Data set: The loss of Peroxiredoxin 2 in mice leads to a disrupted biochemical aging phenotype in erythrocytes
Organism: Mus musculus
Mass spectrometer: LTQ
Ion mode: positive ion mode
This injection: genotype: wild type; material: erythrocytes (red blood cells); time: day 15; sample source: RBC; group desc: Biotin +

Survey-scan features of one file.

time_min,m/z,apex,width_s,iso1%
5.86,180.2,6.3e4,7,-
5.86,623.8,4.2e4,5,-
5.86,478.0,3.8e4,5,32
5.86,104.2,3.0e4,7,-
5.86,343.3,2.9e4,2,-
5.86,183.2,2.8e4,12,-
5.86,416.2,2.3e4,2,-
5.86,281.2,1.9e4,3,-
5.86,158.2,1.8e4,9,-
5.86,213.1,1.8e4,8,-
5.86,219.1,1.6e4,4,-
5.86,366.4,1.6e4,5,-
5.86,626.2,1.5e4,2,-
5.86,380.4,1.4e4,8,-
5.86,723.2,1.3e4,4,-
5.86,248.1,1.2e4,8,-
5.86,294.6,1.2e4,3,-
5.86,666.4,1.1e4,8,-
5.87,205.1,6.5e4,16,-
5.87,195.0,4.7e4,14,-
5.87,207.1,3.8e4,13,-
5.87,882.5,3.7e4,3,-
5.87,208.2,3.6e4,13,-
5.87,754.5,3.2e4,5,-
5.87,848.3,3.2e4,3,-
5.87,435.5,3.0e4,6,-
5.87,177.0,3.0e4,15,-
5.87,246.1,2.7e4,9,-
5.87,377.3,2.6e4,4,-
5.87,382.2,2.4e4,6,-
5.87,179.1,2.3e4,14,-
5.87,466.2,2.3e4,4,-
5.87,232.1,2.1e4,6,-
5.87,381.3,2.1e4,5,-
5.87,228.2,1.9e4,4,-
5.87,273.2,1.9e4,13,-
5.87,672.3,1.9e4,4,-
5.87,542.4,1.9e4,4,-
5.87,306.5,1.9e4,4,-
5.87,400.4,1.7e4,7,-
5.87,875.4,1.7e4,6,-
5.87,244.2,1.6e4,6,-
5.87,459.4,1.5e4,3,-
5.87,577.4,1.5e4,6,-
5.87,293.3,1.4e4,12,-
5.87,537.4,1.3e4,2,-
5.87,317.4,1.3e4,6,-
5.87,276.2,1.2e4,8,-
5.87,309.4,1.1e4,2,-
5.87,438.5,1.1e4,2,-
5.88,510.1,4.4e4,3,39
5.88,579.4,3.7e4,2,-
5.88,926.7,3.6e4,4,-
5.88,186.1,3.1e4,15,-
5.88,900.0,2.6e4,4,53
5.88,190.2,2.5e4,6,-
5.88,601.3,1.9e4,4,-
5.88,602.3,1.6e4,4,-
5.88,757.2,1.6e4,3,-
5.88,600.3,1.5e4,4,-
5.88,857.6,1.4e4,4,-
5.88,153.2,1.3e4,9,-
5.88,214.2,1.3e4,7,-
5.88,750.4,1.1e4,4,-
5.88,311.4,1.0e4,7,-
5.88,675.3,3.2e4,3,58
5.88,433.5,3.0e4,3,-
5.88,822.4,2.4e4,2,-
5.88,928.9,2.4e4,2,-
5.88,515.6,2.2e4,4,-
5.88,559.7,2.1e4,3,55
5.88,888.7,2.0e4,8,-
5.88,604.1,1.9e4,5,-
5.88,272.2,1.9e4,11,-
5.88,288.2,1.8e4,3,-
5.88,876.0,1.6e4,4,-
5.88,918.3,1.6e4,6,-
5.88,481.9,1.5e4,3,-
5.88,233.1,1.5e4,2,-
5.88,540.3,1.4e4,4,-
5.88,646.2,1.3e4,3,-
5.88,775.5,1.3e4,3,-
5.88,650.4,1.3e4,3,-
5.88,525.7,1.3e4,3,-
5.89,826.6,7.3e4,2,-
5.89,824.5,4.4e4,4,-
5.89,557.6,4.1e4,2,30
5.89,510.4,4.0e4,4,-
5.89,822.7,3.5e4,3,-
5.89,821.9,3.3e4,2,-
5.89,421.3,3.1e4,4,-
5.89,929.5,2.5e4,4,-
5.89,304.3,2.3e4,3,-
5.89,495.3,2.1e4,5,-
5.89,378.3,2.1e4,4,-
5.89,218.1,1.8e4,2,-
5.89,512.5,1.7e4,5,-
5.89,305.3,1.7e4,2,-
5.89,471.8,1.3e4,4,-
5.89,483.4,1.2e4,4,-
5.89,501.4,1.2e4,3,-
5.89,697.6,1.1e4,5,-
5.89,518.4,1.1e4,4,-
5.90,503.5,7.1e4,3,28
5.90,807.0,5.9e4,2,-
5.90,422.2,5.4e4,3,46
5.90,383.4,3.2e4,20,-
5.90,793.9,3.0e4,2,-
5.90,481.4,2.7e4,3,-
5.90,828.0,2.2e4,4,-
5.90,535.5,2.1e4,4,-
5.90,899.1,2.1e4,3,-
5.90,625.5,2.0e4,2,-
5.90,702.5,1.9e4,4,-
5.90,513.3,1.9e4,5,-
5.90,772.4,1.8e4,4,-
5.90,664.6,1.4e4,3,-
5.90,851.1,1.3e4,3,-
5.90,467.3,1.3e4,2,-
5.90,524.3,1.1e4,2,-
5.90,673.5,1.1e4,2,-
5.90,825.1,7.6e4,3,-
5.90,405.5,7.4e4,3,-
5.90,773.5,7.0e4,6,-
5.90,384.3,5.5e4,3,-
5.90,491.5,5.2e4,2,42
5.90,436.2,4.8e4,3,-
5.90,519.8,3.5e4,2,-
5.90,464.0,3.3e4,2,-
5.90,819.5,2.9e4,3,-
5.90,404.4,2.6e4,3,-
5.90,188.2,2.3e4,8,-
5.90,520.3,2.2e4,5,-
5.90,840.0,2.1e4,4,-
5.90,777.5,2.1e4,2,-
5.90,490.5,2.0e4,3,-
5.90,163.1,2.0e4,4,-
5.90,776.5,1.9e4,7,-
5.90,192.1,1.8e4,6,-
5.90,877.9,1.5e4,6,-
5.90,698.6,1.3e4,3,-
5.90,162.1,1.3e4,6,-
5.90,290.2,1.2e4,4,-
5.90,252.2,1.1e4,9,-
5.90,920.5,9.9e3,4,-
5.91,777.8,4.5e4,3,-
5.91,182.1,2.9e4,11,-
5.91,643.5,2.6e4,4,-
5.91,268.1,2.4e4,4,-
5.91,283.1,2.1e4,3,-
5.91,879.8,1.4e4,4,-
5.91,310.4,9.9e3,4,-
5.92,371.3,2.3e4,2,-
5.92,912.0,2.3e4,4,-
5.92,927.5,2.2e4,5,-
5.92,638.5,1.3e4,4,-
5.92,250.2,1.2e4,12,-
5.93,261.2,1.3e4,3,-
5.93,284.2,1.3e4,4,-
5.93,294.2,1.1e4,2,-
5.93,342.2,1.1e4,5,-
5.93,387.4,3.1e4,5,-
5.93,547.8,2.5e4,2,-
5.93,548.5,1.7e4,2,-
5.93,637.5,1.4e4,2,-
5.93,226.3,1.2e4,3,-
5.93,132.2,1.1e4,3,-
5.93,253.2,1.1e4,5,-
5.94,827.3,2.6e4,2,-
5.94,955.8,2.5e4,2,-
5.94,861.6,1.4e4,3,-
5.94,472.4,1.0e4,3,46
5.94,270.2,1.2e4,3,-
5.94,874.0,1.2e4,5,-
5.94,672.4,1.1e4,1,-
5.94,549.4,1.1e4,5,-
5.94,317.4,1.0e4,3,-
5.95,249.2,1.3e4,4,-
5.95,928.2,1.0e4,3,-
5.96,149.0,5.1e4,12,-
5.96,190.1,1.8e4,2,-
5.96,118.3,1.1e4,2,-
5.96,148.3,2.6e4,13,-
5.96,241.2,2.1e4,2,-
5.96,772.5,1.6e4,2,-
5.96,312.4,1.4e4,4,-
5.97,384.2,7.4e4,3,-
5.97,822.7,2.9e4,3,-
5.97,484.3,2.4e4,1,-
5.97,546.3,2.2e4,4,-
5.97,842.5,1.7e4,10,-
5.97,386.3,1.6e4,4,-
5.97,775.8,1.4e4,4,-
5.97,287.2,1.1e4,8,-
5.98,731.7,6.3e4,4,-
5.98,834.9,5.4e4,3,62
5.98,644.8,1.6e4,5,-
5.98,264.0,1.1e4,3,-
5.99,705.5,5.7e4,5,50
5.99,837.0,4.9e4,3,-
